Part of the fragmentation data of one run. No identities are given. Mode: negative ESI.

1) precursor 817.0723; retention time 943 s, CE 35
798.672:100 766.894:25 772.837:22 734.402:21 301.043:11 744.682:11 807.492:10 799.458:10 275.254:8 737.074:8

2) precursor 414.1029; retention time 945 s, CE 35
367.931:100 367.304:34 206.052:17

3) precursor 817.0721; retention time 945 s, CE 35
799.085:100 798.217:43 788.551:29 781.028:28 773.155:23 732.250:18 696.222:15 704.680:11 755.053:10 745.073:10

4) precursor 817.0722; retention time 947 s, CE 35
798.893:100 780.992:22 762.958:16 755.137:12 754.098:11 581.058:9 563.243:8 298.859:8 767.767:8 504.697:6

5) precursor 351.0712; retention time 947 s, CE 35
153.096:100 138.121:3 307.019:3 277.078:2

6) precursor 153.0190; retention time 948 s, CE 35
109.035:100 107.054:95 125.073:93 83.030:28 65.008:4 110.956:3 85.117:2

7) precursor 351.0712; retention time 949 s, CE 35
153.042:100 303.244:4

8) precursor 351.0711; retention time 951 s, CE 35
153.015:100 307.131:3 302.741:2

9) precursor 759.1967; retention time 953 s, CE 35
639.094:100 669.011:88 579.035:87 549.071:56 609.129:51 741.037:39 651.056:37 621.037:26 681.039:17 699.006:15

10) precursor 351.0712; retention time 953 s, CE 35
153.020:100 304.801:57 304.142:10 292.987:5 307.089:5 189.009:3 235.061:2 302.249:2

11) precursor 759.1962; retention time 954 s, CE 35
669.046:100 579.152:100 639.158:98 549.139:63 609.150:57 741.059:42 651.161:39 621.160:29 681.069:17 699.000:14

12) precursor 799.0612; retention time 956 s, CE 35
300.994:100 780.874:41 479.069:24 762.987:13 273.077:11 317.051:5 299.092:4 755.026:4 771.044:4 247.098:3

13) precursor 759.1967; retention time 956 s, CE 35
639.056:100 669.019:87 579.080:86 549.165:54 609.053:50 741.047:38 651.043:38 621.053:25 681.092:18 699.089:17

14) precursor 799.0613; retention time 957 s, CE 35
300.978:100 780.834:38 478.913:18 762.916:10 273.072:8 317.010:7 770.881:5 298.983:5 453.109:4 247.080:3

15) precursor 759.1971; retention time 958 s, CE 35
639.166:100 579.159:96 669.135:94 549.173:60 609.133:52 741.024:42 651.144:39 621.121:27 681.057:19 699.001:17

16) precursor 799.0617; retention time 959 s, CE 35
301.012:100 780.963:37 479.138:21 273.090:11 762.907:10 316.982:5 298.998:5 770.949:4 755.105:3 291.064:3

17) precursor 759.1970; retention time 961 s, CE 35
639.090:100 669.048:93 579.057:83 609.107:51 549.090:49 741.047:38 651.041:36 621.101:27 681.059:18 698.979:15

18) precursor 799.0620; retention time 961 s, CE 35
301.012:100 780.939:38 478.985:20 762.964:12 273.010:11 317.051:6 299.053:5 770.982:4 460.978:3 453.126:3

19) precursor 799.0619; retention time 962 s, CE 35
301.038:100 780.913:35 478.997:23 762.835:11 273.004:9 316.925:6 298.972:4 770.914:4 755.003:4 247.116:3

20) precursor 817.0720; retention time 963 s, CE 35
798.991:100 755.102:36 772.884:16 780.394:16 504.257:15 677.982:13 747.898:11 675.122:10 587.174:7 756.177:6

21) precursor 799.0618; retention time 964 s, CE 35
301.045:100 780.950:33 479.041:19 762.846:11 273.122:10 317.003:5 299.040:5 770.922:4 755.101:3 247.060:3

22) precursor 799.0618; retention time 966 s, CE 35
301.041:100 780.973:33 478.965:20 273.036:11 762.857:10 316.932:6 780.369:5 298.990:4 247.164:4 755.011:3

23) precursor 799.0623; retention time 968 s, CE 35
300.993:100 780.925:34 479.008:18 762.990:11 273.088:10 299.021:5 317.105:5 247.162:4 754.851:4 770.882:3

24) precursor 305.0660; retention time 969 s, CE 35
179.080:100 221.082:81 219.144:78 261.055:42 165.096:31 125.108:28 137.127:22 207.099:15 247.081:13 287.171:10

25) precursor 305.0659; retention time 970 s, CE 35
179.069:100 221.069:80 219.029:74 261.067:44 165.033:35 125.086:28 137.030:23 247.070:12 167.069:11 207.090:11

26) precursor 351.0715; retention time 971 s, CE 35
189.154:100 305.090:54 231.189:24 289.012:11 333.178:8 307.220:7 125.143:6 213.188:6 171.185:6 127.108:5

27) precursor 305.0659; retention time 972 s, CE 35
179.035:100 221.035:83 219.085:77 261.090:42 165.015:30 125.012:28 137.065:22 247.057:13 167.156:10 139.016:10

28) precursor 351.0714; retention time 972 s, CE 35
189.087:100 305.042:75 231.228:12 288.878:10 307.015:10 125.071:8 213.186:8 210.114:8 333.276:8 248.918:6

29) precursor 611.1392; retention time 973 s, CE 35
305.101:100 219.187:4

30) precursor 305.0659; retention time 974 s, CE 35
179.026:100 221.102:87 219.073:80 261.089:43 165.137:31 125.101:30 137.040:21 246.995:13 139.142:12 287.088:11

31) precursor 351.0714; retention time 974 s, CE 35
305.083:100 189.087:47 307.105:13 231.142:10 288.857:6 125.125:6 292.972:6 210.194:6 306.111:5 333.017:5

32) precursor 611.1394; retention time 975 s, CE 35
305.073:100 219.182:2 221.115:2

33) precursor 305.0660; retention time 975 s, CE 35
179.092:100 221.087:79 219.060:75 261.148:42 165.073:32 125.131:30 137.152:21 247.098:11 167.127:10 287.076:10

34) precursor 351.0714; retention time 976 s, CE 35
304.974:100 189.208:22 210.154:9 333.082:9 289.093:8 307.167:8 292.966:7 125.106:4 231.282:4 249.021:3

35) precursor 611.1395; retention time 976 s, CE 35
305.104:100

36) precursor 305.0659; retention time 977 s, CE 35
179.074:100 221.070:78 219.060:73 261.023:42 165.122:32 125.076:29 137.022:21 207.112:15 247.079:12 287.063:11

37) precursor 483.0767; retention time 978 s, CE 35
331.020:100 423.140:4 271.141:2

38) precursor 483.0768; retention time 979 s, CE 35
331.055:100 423.028:5

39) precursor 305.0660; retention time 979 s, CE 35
179.085:100 221.053:78 219.067:74 261.046:41 207.090:34 165.079:29 125.142:26 137.073:22 247.074:12 167.126:11

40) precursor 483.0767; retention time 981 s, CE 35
331.096:100 423.054:8

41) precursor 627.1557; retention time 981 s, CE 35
507.045:100 537.032:20 609.119:7 345.107:6 465.125:4

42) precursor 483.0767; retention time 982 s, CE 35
331.100:100 423.108:8

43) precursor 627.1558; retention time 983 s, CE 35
507.033:100 537.075:19 609.106:7 345.128:5 465.076:4 549.067:2

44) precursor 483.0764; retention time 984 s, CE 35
331.067:100 423.118:6

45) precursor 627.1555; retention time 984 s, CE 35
507.043:100 537.129:19 609.191:6 345.083:5 465.157:4

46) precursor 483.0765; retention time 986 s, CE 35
331.070:100 423.137:5 271.126:2

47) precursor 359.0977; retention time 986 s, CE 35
197.051:100 182.063:3

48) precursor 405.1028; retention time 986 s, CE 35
359.178:100 387.312:8 243.243:4 219.177:2 293.310:2

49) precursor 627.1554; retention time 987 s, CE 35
507.063:100 537.116:21 609.054:7 345.090:4 465.069:3

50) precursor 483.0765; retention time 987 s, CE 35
331.016:100 423.026:5 271.116:4 313.189:2 193.146:2 169.011:2

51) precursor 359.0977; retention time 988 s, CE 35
197.040:100 182.044:3

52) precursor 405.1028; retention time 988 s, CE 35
359.072:100 369.254:6 361.219:5 225.257:4 374.042:3 304.227:3 387.755:3 279.079:3 344.878:2 325.102:2

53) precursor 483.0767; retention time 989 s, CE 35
331.033:100 423.047:7 271.175:6 193.119:3 313.178:2 169.051:2

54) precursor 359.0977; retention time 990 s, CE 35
197.037:100 182.035:3

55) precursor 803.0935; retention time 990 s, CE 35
759.027:100 483.117:22 758.396:7 275.078:7

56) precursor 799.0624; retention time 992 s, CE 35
301.049:100 780.880:26 479.043:18 273.025:10 763.047:6 299.099:6 317.001:5 247.123:3 755.019:3 453.128:3

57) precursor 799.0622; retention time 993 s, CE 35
301.016:100 780.862:25 479.029:19 272.993:11 763.020:6 317.064:6 299.019:5 453.099:4 247.121:3 754.914:3

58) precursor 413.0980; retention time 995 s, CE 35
206.015:100 162.156:5 160.152:5

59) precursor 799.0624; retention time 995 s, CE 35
300.957:100 780.951:27 478.982:19 273.001:10 762.875:8 299.032:6 317.036:5 247.102:4 755.043:3 453.126:3

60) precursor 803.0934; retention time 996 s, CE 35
758.924:100 483.068:29 275.068:8

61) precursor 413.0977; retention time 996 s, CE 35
206.062:100 162.124:5 160.095:5

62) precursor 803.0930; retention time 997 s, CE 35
758.942:100 483.049:25 275.096:7

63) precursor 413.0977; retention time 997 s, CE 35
206.090:100 207.111:93 160.114:5 163.141:4 162.090:3

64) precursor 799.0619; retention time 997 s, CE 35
300.971:100 780.850:25 478.973:20 273.033:10 763.079:6 298.989:5 316.927:5 247.095:4 755.004:3 451.024:2

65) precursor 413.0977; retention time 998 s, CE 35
206.024:100 162.147:5 160.172:5

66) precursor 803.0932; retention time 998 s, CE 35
759.015:100 483.075:26 275.121:7

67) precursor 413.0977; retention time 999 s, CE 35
206.049:100 207.024:97 163.093:5 160.040:5 162.028:5 161.125:3

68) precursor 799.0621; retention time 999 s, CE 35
300.952:100 780.854:26 479.035:18 273.063:11 762.970:5 316.946:5 299.011:4 754.956:4 453.070:3 247.125:3

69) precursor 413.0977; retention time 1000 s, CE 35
205.999:100 162.100:5 160.086:4 367.126:2

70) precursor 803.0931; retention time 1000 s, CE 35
758.954:100 483.126:25 275.064:8

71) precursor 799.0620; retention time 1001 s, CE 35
300.997:100 780.948:24 478.987:18 273.052:11 763.061:7 317.031:5 299.079:5 247.099:4 754.975:3 453.130:3

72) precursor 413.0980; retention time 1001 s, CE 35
206.001:100 366.985:10 162.019:4 160.172:4

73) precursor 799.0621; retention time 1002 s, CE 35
300.994:100 780.980:24 479.100:19 273.044:9 316.976:5 299.091:5 762.972:5 754.945:4 453.080:4 247.075:3

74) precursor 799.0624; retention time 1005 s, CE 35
300.995:100 780.894:21 479.020:20 273.072:10 762.927:6 317.049:6 299.092:5 247.099:3 453.079:3 754.922:3

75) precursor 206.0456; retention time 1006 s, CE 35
162.007:100 160.093:21

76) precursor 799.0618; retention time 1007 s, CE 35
301.002:100 780.890:23 478.965:18 273.088:10 763.012:6 299.022:5 317.054:5 247.024:5 754.956:3 453.045:3

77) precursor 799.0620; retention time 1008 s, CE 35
300.984:100 780.877:20 478.938:17 272.939:10 762.945:6 316.927:5 299.042:5 755.025:4 453.129:3 247.030:3

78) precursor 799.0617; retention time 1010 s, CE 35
300.989:100 780.908:20 478.974:19 273.129:9 762.944:6 299.006:5 316.941:5 247.046:4 453.099:3 755.063:3

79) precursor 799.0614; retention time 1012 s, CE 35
300.974:100 780.834:21 479.023:18 273.081:9 763.038:6 299.017:5 316.971:5 247.116:4 453.114:3 754.900:3

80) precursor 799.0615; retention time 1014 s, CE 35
300.940:100 478.929:21 780.988:19 273.091:11 762.925:5 316.969:5 299.075:4 247.156:4 755.020:4 453.096:4

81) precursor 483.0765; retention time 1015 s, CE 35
423.057:100 313.034:46 168.988:36 271.026:26 331.066:21 193.021:17 211.170:10 464.992:6 405.060:3 241.157:2

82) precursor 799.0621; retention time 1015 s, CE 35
300.988:100 780.873:23 478.981:17 273.103:11 298.999:6 762.940:5 317.085:5 247.005:4 453.100:3 754.963:3

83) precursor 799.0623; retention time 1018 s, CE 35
300.971:100 780.984:17 479.015:16 273.019:10 299.073:5 317.043:5 762.983:5 247.077:4 754.922:3 780.356:3

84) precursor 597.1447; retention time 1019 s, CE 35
477.050:100 387.079:97 506.979:88 417.003:57 459.034:22 447.088:19 488.989:16 579.111:16 419.244:9 519.100:7

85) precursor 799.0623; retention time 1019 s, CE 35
301.015:100 479.063:19 780.831:18 273.080:10 316.998:5 762.890:5 247.063:5 299.013:5 453.031:4 754.925:3

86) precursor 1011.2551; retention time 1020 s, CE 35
841.061:100 885.013:66 723.105:66 992.996:28 597.116:26 571.164:25 858.946:22 553.101:16 733.120:15 575.055:15

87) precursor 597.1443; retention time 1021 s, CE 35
476.986:100 387.063:97 507.139:76 417.089:59 447.084:19 459.173:18 489.212:16 579.086:16 506.518:12 419.096:9

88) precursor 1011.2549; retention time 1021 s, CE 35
841.027:100 723.016:70 884.945:69 597.094:30 992.914:29 571.142:27 859.058:22 574.992:20 733.079:19 553.208:14

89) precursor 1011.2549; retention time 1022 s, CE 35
841.998:100 886.109:69 724.085:55 885.155:54 840.894:52 723.026:48 994.096:36 596.973:29 571.145:27 598.116:21

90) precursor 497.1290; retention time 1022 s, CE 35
450.973:100

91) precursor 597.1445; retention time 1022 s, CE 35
387.046:100 476.982:98 506.988:92 417.216:50 459.039:20 489.047:17 447.104:17 578.994:15 419.086:8 519.049:7

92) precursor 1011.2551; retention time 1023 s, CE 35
841.002:100 723.040:73 885.142:62 571.047:25 992.938:25 597.161:24 859.064:21 733.064:20 575.006:18 553.176:17

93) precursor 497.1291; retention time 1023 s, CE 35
450.967:100

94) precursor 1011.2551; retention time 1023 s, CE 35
842.084:100 886.041:60 841.114:56 723.099:50 724.152:50 885.139:50 994.071:39 571.099:25 597.092:23 598.160:23

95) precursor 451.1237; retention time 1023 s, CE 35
137.038:100 287.026:46 313.161:28 269.032:23 305.040:18 243.101:9 161.016:8 407.147:5 409.115:4

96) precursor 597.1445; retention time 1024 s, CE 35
477.036:100 387.125:100 507.040:81 417.076:57 459.096:18 489.111:17 447.067:17 579.028:14 419.175:7 519.044:6

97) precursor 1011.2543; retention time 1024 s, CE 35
841.129:100 884.959:81 723.031:79 597.178:32 571.062:30 993.096:25 733.186:24 859.076:20 553.091:19 575.216:16

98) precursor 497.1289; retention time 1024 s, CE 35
450.955:100

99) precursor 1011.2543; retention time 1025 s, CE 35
842.010:100 886.039:66 841.011:61 723.096:55 724.158:55 884.954:55 993.956:40 597.067:31 570.997:23 859.949:20

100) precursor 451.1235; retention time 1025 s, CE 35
136.998:100 287.096:45 313.071:23 269.055:17 305.147:17 243.144:9 161.071:9 409.173:4 407.171:4 383.137:3

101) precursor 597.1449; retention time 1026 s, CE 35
477.047:100 387.053:91 506.981:79 417.118:54 459.090:19 489.026:17 447.143:16 578.994:14 419.179:7 519.090:7

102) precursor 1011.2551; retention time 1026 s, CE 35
841.090:100 723.115:79 884.969:76 571.172:31 597.055:30 993.002:30 733.038:22 858.998:21 553.166:19 575.069:16

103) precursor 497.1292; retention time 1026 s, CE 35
451.041:100

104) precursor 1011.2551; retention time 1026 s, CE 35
842.069:100 885.973:90 724.163:59 723.087:58 841.117:56 884.997:44 993.958:44 597.262:25 859.953:24 598.138:21

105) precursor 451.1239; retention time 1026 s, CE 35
137.023:100 287.035:44 313.033:22 269.165:20 305.039:14 161.121:10 243.152:9 407.072:4 409.131:4

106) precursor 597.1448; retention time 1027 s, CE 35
477.001:100 387.048:95 507.000:87 417.053:60 447.134:18 489.099:18 459.034:17 578.999:16 419.136:8 519.071:7

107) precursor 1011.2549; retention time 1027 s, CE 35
841.078:100 723.003:79 884.937:77 597.073:32 571.088:28 992.954:26 859.059:26 732.971:20 575.008:19 553.113:17

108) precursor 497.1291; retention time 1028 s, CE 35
451.000:100 479.069:2

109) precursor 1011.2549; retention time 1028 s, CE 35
841.963:100 886.065:74 840.934:72 724.080:65 723.073:63 884.993:53 993.993:39 597.078:30 992.935:26 571.034:25

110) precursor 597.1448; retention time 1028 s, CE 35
478.125:100 508.091:94 388.050:90 418.046:55 387.055:37 477.186:35 460.073:25 507.158:25 580.165:22 416.998:22

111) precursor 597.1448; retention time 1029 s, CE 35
477.008:100 387.082:92 507.016:81 417.166:58 459.140:20 447.084:17 489.010:17 579.145:12 419.143:8 519.020:8

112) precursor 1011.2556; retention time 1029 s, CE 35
840.995:100 884.946:71 722.973:71 597.139:28 993.100:26 571.033:21 858.993:19 732.988:18 574.972:17 553.232:16

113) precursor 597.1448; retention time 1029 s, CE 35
478.048:100 508.083:97 388.137:79 418.107:57 387.067:32 477.208:30 580.082:28 507.261:24 417.111:23 460.143:21

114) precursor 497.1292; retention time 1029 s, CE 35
451.007:100 479.170:4 293.035:2

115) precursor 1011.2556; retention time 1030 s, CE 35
842.038:100 886.000:73 840.999:58 724.016:57 723.061:49 885.042:46 597.021:33 994.094:30 571.171:26 992.997:18

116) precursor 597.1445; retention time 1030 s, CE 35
476.985:100 387.036:94 507.015:84 417.100:55 459.101:19 489.052:18 447.098:16 579.137:13 518.987:8 419.189:7

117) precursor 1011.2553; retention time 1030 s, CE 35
841.082:100 723.164:68 885.083:61 597.063:32 992.901:28 571.058:27 733.088:21 859.117:21 553.093:19 575.062:17

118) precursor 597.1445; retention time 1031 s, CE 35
478.026:100 508.004:94 388.146:77 418.072:63 387.129:42 477.225:41 579.998:25 460.036:25 417.068:24 448.153:24

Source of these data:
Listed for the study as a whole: Jatropha curcas, blank sample
Mass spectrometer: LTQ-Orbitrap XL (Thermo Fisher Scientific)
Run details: dev stage: stage 1 (female flower-buds); isolate: KDRI2022_SE15_JC0001; tissue: fruit
Data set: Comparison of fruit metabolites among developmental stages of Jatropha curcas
